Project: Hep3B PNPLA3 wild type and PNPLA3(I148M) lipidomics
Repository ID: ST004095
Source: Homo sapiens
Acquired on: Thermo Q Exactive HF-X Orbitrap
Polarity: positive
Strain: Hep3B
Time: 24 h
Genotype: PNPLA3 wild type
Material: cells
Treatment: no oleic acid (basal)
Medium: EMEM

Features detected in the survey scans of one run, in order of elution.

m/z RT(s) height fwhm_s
1027.9124 843 1.5e6 33
725.6873 843 7.4e5 23
290.2688 843 5.9e5 62
271.1514 845 9.2e5 30
944.7032 845 8.1e5 7
352.2456 845 6.9e5 37
246.2427 845 5.3e5 35
691.5273 846 1.7e6 8
641.5974 846 1.5e6 8
686.5751 846 1.3e6 8
707.4937 846 1.1e6 20
768.5883 846 9.3e5 27
658.6246 846 9.1e5 15
818.5663 847 1.9e6 6
772.6207 847 1.4e6 27
655.5656 847 1.3e6 6
846.6000 848 2.4e6 8
369.3514 848 7.3e5 8
640.5626 848 5.2e5 6
712.5877 849 7.6e5 7
717.5428 849 6.9e5 7
629.5500 850 2.3e6 8
866.2012 850 6.8e5 9
910.6361 850 6.4e5 7
861.6178 850 5.5e5 16
633.5814 850 5.2e5 6
792.5509 851 2.9e6 8
814.5301 851 4.9e5 6
1120.7712 852 7.3e5 7
889.6511 852 5.5e5 18
614.5480 855 4.1e6 7
636.6031 855 1.0e6 5
888.6468 855 9.8e5 16
630.5222 855 6.2e5 6
574.5556 855 4.6e6 6
592.5662 855 4.2e6 6
660.5561 855 1.5e6 6
826.6310 856 2.0e6 35
665.5116 856 1.8e6 6
1202.0980 856 6.0e5 5
636.5560 857 4.4e6 6
346.3331 857 2.1e6 6
890.6633 857 1.4e6 12
848.6121 857 6.7e5 17
363.2890 857 6.0e5 8
605.5842 858 6.7e6 5
641.5115 858 5.4e6 6
796.6215 858 4.8e6 14
626.5135 858 4.6e6 5
1198.0898 858 4.2e6 5
299.2579 858 2.5e6 6
570.5470 858 2.3e6 6
657.4853 858 2.0e6 6
807.6354 858 1.8e6 13
1165.0306 858 1.5e6 5
577.4801 858 1.3e6 6
609.5330 858 1.0e6 5
1229.0632 858 1.0e6 5
572.5247 858 6.2e5 6
820.5843 859 3.7e6 7
844.5807 859 1.5e6 5
313.2736 859 1.3e6 7
619.5298 859 8.8e5 5
681.5813 859 8.3e5 8
1197.0851 859 6.2e5 5
662.5717 860 2.2e6 7
667.5276 860 1.7e6 7
938.6770 860 1.3e6 8
1191.0465 860 1.1e6 6
1263.8304 860 8.3e5 7
886.6283 860 7.6e5 21
943.6322 860 6.4e5 6
756.6349 861 3.7e6 8
862.6311 861 2.3e6 13
738.6232 861 1.5e6 7
1398.1500 861 1.1e6 6
576.5713 861 9.3e5 4
808.6349 861 8.0e5 14
683.4998 861 7.4e5 7
1372.1328 861 6.2e5 4
603.4956 862 2.4e6 7
579.5345 862 1.1e6 8
619.4701 862 9.7e5 7
742.5363 862 8.3e5 10
781.6198 863 3.5e6 21
778.6162 863 1.9e6 8
598.5403 863 1.8e6 9
800.5555 863 1.7e6 15
756.4791 863 1.2e6 8
852.5812 863 8.1e5 15
325.2737 863 6.5e5 9
836.6140 863 6.5e6 20
631.5654 863 1.3e6 11
768.7966 863 9.9e5 16
794.5665 863 9.9e5 12
806.6378 863 9.7e5 18
629.5096 863 9.2e5 9
1365.0883 863 7.6e5 6
918.6210 863 6.6e5 9
810.6831 863 6.4e5 5
1418.1224 863 5.5e5 4
563.5036 863 5.0e5 5
833.6507 864 6.4e6 20
890.6345 864 2.0e6 5
1560.1937 864 1.1e6 11
1552.2164 864 1.1e6 11
1391.1053 865 1.2e6 8
624.5553 865 1.2e6 8
1524.1935 865 7.3e5 9
339.2891 865 6.5e5 13
764.5652 865 5.3e5 16
1417.1194 866 7.2e5 4
1518.1445 866 6.8e5 5
850.6268 866 6.5e5 4
1603.2436 866 6.3e5 19
853.5845 866 5.1e5 12
784.5220 866 5.0e5 11
762.6817 867 1.8e6 16
1550.2097 867 1.6e6 16
762.6634 867 1.5e6 10
830.6475 867 7.7e5 11
1094.7519 867 6.8e5 8
302.7918 867 5.9e5 11
758.6052 867 5.3e5 26
734.6043 867 5.2e5 12
1508.1618 868 2.4e6 10
808.6666 868 2.1e6 8
1561.1978 868 1.5e6 8
1556.1600 868 1.0e6 12
1514.1120 868 7.7e5 5
1534.1786 869 5.5e6 9
1492.1308 869 4.2e6 7
214.4109 869 1.3e6 8
1579.2358 869 5.0e5 13
1558.2374 870 7.9e5 5
778.5751 871 3.0e6 8
1337.8669 871 2.6e6 8
1576.2260 871 2.2e6 16
1359.8474 871 2.0e6 5
1557.1591 871 1.1e6 11
872.5669 871 7.5e5 21
1602.2348 871 7.1e5 11
1568.1647 871 7.1e5 4
659.5979 871 6.3e5 7
791.6665 871 6.1e5 7
681.5821 871 5.2e5 5
789.5507 872 1.1e6 23
788.2076 872 8.4e5 18
1354.8932 872 1.8e6 6
1598.2063 872 5.5e5 9
214.4069 873 1.3e6 16
672.5242 873 1.0e6 19
835.6576 873 1.0e6 15
879.5881 873 8.2e5 11
789.5087 873 6.8e5 12
788.7016 874 3.7e6 20
1150.7823 874 3.6e6 6
832.6545 874 2.6e6 25
795.1304 874 2.0e6 8
782.1801 874 2.0e6 8
783.1718 874 9.9e5 9
796.1463 874 9.1e5 12
788.7510 874 8.0e5 15
1611.2099 874 7.1e5 4
788.6824 875 4.8e6 5
826.5724 875 3.6e6 25
892.6064 875 2.5e6 9
614.4835 875 2.0e6 407
861.2490 875 7.7e5 12
800.1079 876 1.0e6 14
811.0995 876 8.7e5 8
644.5971 877 6.1e5 5
848.6164 878 1.5e6 9
878.5856 878 1.4e6 16
828.5751 878 8.2e5 23
754.6149 878 5.4e5 13
946.5719 879 8.8e5 29
588.5517 879 5.8e5 19
859.2503 880 1.0e6 12
766.5738 880 6.4e5 9
609.6047 880 5.5e5 12
662.5719 881 9.4e5 11
1584.1939 881 7.2e5 5
602.5871 881 5.6e5 5
782.6527 882 2.9e6 7
804.6324 882 1.6e6 7
655.5648 882 1.2e6 6
894.6177 882 1.0e6 14
818.5648 882 9.9e5 5
1120.7703 882 6.6e5 7
765.6431 882 4.8e5 7
807.6346 883 5.1e6 12
227.0702 883 1.5e6 309
756.5512 883 8.0e5 8
890.6633 883 6.6e5 22
1311.8503 884 2.2e6 7
1328.8771 885 1.2e6 8
1333.8313 885 7.9e5 9
667.5270 885 6.2e5 8
840.6457 886 3.6e6 35
844.6068 887 1.4e6 16
1251.8284 887 8.9e5 9
988.7298 887 6.7e5 10
688.5203 888 9.2e5 115
568.5664 889 6.4e5 6
860.6146 889 5.0e5 20
580.5656 889 5.3e5 10
602.5480 890 6.2e5 8
562.5557 890 6.0e5 9
745.6561 891 4.7e6 25
686.5731 891 3.5e6 6
691.5272 891 3.3e6 5
707.4979 891 1.7e6 7
729.6609 893 2.3e6 25
1028.9163 893 1.0e6 30
271.1514 893 9.0e5 24
1006.8605 893 8.7e5 27
341.3050 893 7.7e5 8
781.5839 893 6.8e5 6
480.5137 893 6.0e5 9
739.5726 893 5.4e5 34
723.6014 894 4.3e6 30
776.6162 894 3.9e6 23
746.6585 894 2.2e6 23
570.4572 894 2.0e6 428
725.6870 894 8.6e5 24
842.6543 894 5.4e5 33
788.6608 895 9.3e5 6
614.5867 895 5.0e5 7
654.5791 896 7.2e5 7
1151.8135 897 1.6e6 7
1156.7691 897 1.4e6 8
632.5969 897 6.0e5 8
831.6941 897 5.8e5 16
630.6175 897 4.9e5 7
688.5872 897 5.1e6 6
868.6060 897 1.9e6 16
671.5609 897 9.9e5 6
778.6242 897 4.7e5 18
693.5429 898 4.6e6 6
709.5171 898 1.9e6 7
1027.9128 899 1.3e6 23
735.5322 901 1.0e6 6
762.6545 901 1.0e6 16
796.6653 901 9.5e5 9
708.6092 901 8.5e5 25
818.6461 901 5.3e5 6
714.6029 902 3.2e6 8
719.5587 902 3.1e6 6
822.6361 902 2.0e6 22
821.6510 902 1.1e6 8
828.6910 902 7.4e5 6
1484.9197 904 2.6e6 7
761.6506 905 2.6e6 23
1337.8670 905 1.7e6 7
823.6400 905 1.2e6 21
1354.8938 905 1.0e6 7
894.6201 905 8.1e5 13
804.5901 906 5.5e6 7
818.5902 906 3.0e6 19
1150.7836 907 1.3e6 7
540.4468 907 1.3e6 378
1303.8223 907 1.1e6 6
512.4155 907 1.1e6 392
1175.9758 907 7.9e5 7
653.4660 907 5.3e5 7
607.4695 908 6.1e6 7
680.4804 908 1.6e6 19
1201.9923 908 1.2e6 8
723.5099 908 7.5e5 25
1155.0468 908 5.8e6 5
569.5139 908 9.6e5 7
1001.9052 908 5.4e5 138
1130.7522 909 1.6e6 7
848.6133 909 8.4e5 8
820.5947 909 5.7e5 27
1207.0777 910 5.8e6 7
274.2738 910 2.8e6 347
1125.7982 910 2.6e6 7
595.5294 910 2.4e6 7
604.6019 910 9.3e5 7
1090.7606 910 7.9e5 6
663.4533 911 3.6e6 18
1228.0067 911 1.0e6 7
265.2524 911 7.4e5 7
214.4080 911 5.8e5 18
557.4451 911 5.3e5 14
1233.0940 912 2.9e6 6
621.5451 912 1.6e6 7
802.6769 912 1.1e6 15
679.4817 912 8.3e5 10
847.6394 912 6.2e5 19
703.5396 912 5.4e5 155
367.3204 912 5.4e5 6
1238.0493 913 6.4e6 6
659.5010 913 5.9e6 7
1259.1076 913 7.9e5 5
1254.0219 913 6.2e5 5
752.6390 913 5.2e5 7
770.6499 914 1.3e6 7
1264.0627 915 2.9e6 6
972.7343 915 1.4e6 7
361.2734 915 1.4e6 6
668.6170 915 1.1e6 65
890.6631 915 1.1e6 17
627.5334 915 6.9e5 6
269.2261 915 5.3e5 5
1283.1115 915 4.7e5 5
341.3049 916 6.1e6 6
798.6001 916 4.0e6 8
1288.0649 916 2.1e6 5
646.5490 916 1.8e6 6
1262.0494 916 1.7e6 7
846.6377 916 1.1e6 20
311.2578 916 7.5e5 10
287.2366 916 6.6e5 6
828.6474 917 1.5e6 33
1312.0643 917 9.9e5 5
824.6148 918 3.5e6 9
552.5712 918 2.0e6 7
826.6810 919 1.8e6 9
730.5741 919 1.2e6 9
463.4477 919 5.5e5 6
808.6666 919 5.2e5 6
988.7291 920 5.0e5 6
688.5870 921 1.8e6 6
693.5432 921 1.8e6 6
709.5176 921 7.8e5 6
723.6014 922 5.1e6 195
729.6600 922 2.6e6 266
822.5998 922 1.7e6 6
825.6859 922 1.6e6 19
1027.9122 922 1.3e6 72
1005.8560 922 1.2e6 160
829.6486 922 8.3e5 28
795.6361 922 5.2e5 18
802.6319 923 5.4e6 31
707.6057 923 2.1e6 184
1485.9509 923 1.1e6 6
1468.9250 923 8.2e5 8
724.6049 925 2.5e6 77
749.6061 925 1.0e6 7
744.6477 925 7.8e5 7
1134.7871 928 3.3e6 7
1156.7687 928 6.3e5 7
802.5715 928 5.3e5 9
866.6627 929 1.3e6 33
946.7185 929 1.3e6 7
1151.8139 929 6.7e5 7
1265.8456 930 4.8e6 6
642.5792 930 4.4e6 8
620.5975 930 4.0e6 6
602.5870 930 3.9e6 6
664.6353 930 1.5e6 6
1282.8719 930 9.3e5 7
1287.8267 930 8.9e5 6
870.6219 930 8.8e5 14
796.6674 930 7.5e5 6
670.5459 930 5.5e5 10
369.3514 931 9.1e5 16
1325.8667 931 6.0e5 8
772.6196 932 1.1e6 26
892.6518 932 9.6e5 6
600.5706 932 9.6e5 6
634.6129 932 6.9e5 6
578.5872 933 4.0e6 6
605.5115 933 7.2e5 7
622.6267 933 5.6e5 6
337.2735 934 4.8e5 8
576.5713 934 5.5e6 6
594.5818 934 4.7e6 7
616.5639 934 4.6e6 7
643.5271 934 3.7e6 7
638.5721 934 2.4e6 7
933.2700 934 1.9e6 8
934.2705 934 1.8e6 8
659.5019 934 1.1e6 7
638.6188 934 1.1e6 7
341.3051 934 5.4e5 7
603.5345 934 4.8e5 7
647.4586 938 1.6e6 10
874.6306 939 9.8e5 9
742.6818 939 6.3e5 9
692.6150 939 4.9e5 14
713.6657 940 2.2e6 10
972.7341 940 2.0e6 7
1054.7071 940 6.9e5 8
386.3415 940 4.8e5 14
690.6503 941 6.1e6 6
686.6559 941 4.2e6 12
848.6529 941 3.1e6 19
684.5690 941 2.1e6 6
649.6602 941 2.1e6 12
1314.2015 941 1.6e6 5
688.6633 941 5.5e5 11
669.6289 942 5.8e6 12
792.6708 942 4.7e6 6
691.6111 942 8.9e5 12
652.6215 942 8.2e5 5
1262.1690 942 6.0e5 5
